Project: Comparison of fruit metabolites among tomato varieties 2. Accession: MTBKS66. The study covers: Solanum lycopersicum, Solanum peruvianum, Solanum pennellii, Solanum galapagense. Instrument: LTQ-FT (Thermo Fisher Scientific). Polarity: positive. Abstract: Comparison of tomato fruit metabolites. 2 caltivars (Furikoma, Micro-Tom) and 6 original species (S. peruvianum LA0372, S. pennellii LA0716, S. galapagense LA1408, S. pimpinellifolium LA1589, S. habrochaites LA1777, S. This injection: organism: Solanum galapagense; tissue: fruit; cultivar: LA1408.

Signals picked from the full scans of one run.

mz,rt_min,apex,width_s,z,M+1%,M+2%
551.351,24.39,8.6e3,8,-,-,-
634.300,24.46,8.2e4,18,1,25,-
634.289,24.46,1.5e4,14,-,-,-
493.300,24.46,1.4e4,10,-,-,-
429.175,24.49,3.6e4,8,-,-,-
469.353,24.49,2.1e4,19,1,42,-
195.088,24.49,9.2e3,57,-,-,-
539.611,24.52,1.2e4,18,-,-,-
1093.454,24.52,5.6e3,25,-,-,-
495.316,24.56,6.3e4,10,-,-,-
239.212,24.56,1.6e4,39,-,-,-
143.118,24.56,1.3e4,19,-,-,-
540.938,24.56,1.1e4,37,-,-,-
469.354,24.59,2.6e4,33,1,34,-
379.038,24.63,6.2e4,26,-,-,-
378.038,24.63,2.9e4,49,-,-,-
309.998,24.63,1.4e4,48,-,-,-
810.377,24.63,1.3e4,65,-,-,-
359.742,24.66,8.4e3,23,-,-,-
142.097,24.70,6.3e4,6,-,-,-
1154.572,24.70,2.7e4,6,-,-,-
437.236,24.70,2.7e4,13,-,-,-
657.244,24.70,2.4e4,16,-,-,-
294.264,24.70,1.0e4,85,-,-,-
224.186,24.73,1.5e4,21,-,-,-
324.207,24.73,6.2e3,20,-,-,-
1118.685,24.73,6.2e3,24,-,-,-
252.217,24.73,5.4e3,8,-,-,-
448.236,24.76,3.4e4,9,-,-,-
807.361,24.82,2.1e4,8,1,46,-
540.946,24.85,4.8e4,36,-,-,-
391.284,24.87,1.1e4,42,-,-,-
224.185,24.93,5.0e4,9,-,-,-
249.206,24.93,2.9e4,33,-,-,-
1101.656,24.93,6.7e3,23,-,-,-
380.042,24.93,6.6e3,13,-,-,-
236.184,24.96,5.6e4,18,-,-,-
142.097,24.99,7.3e4,14,-,-,-
252.217,24.99,4.6e4,7,-,-,-
812.420,24.99,1.1e4,16,-,-,-
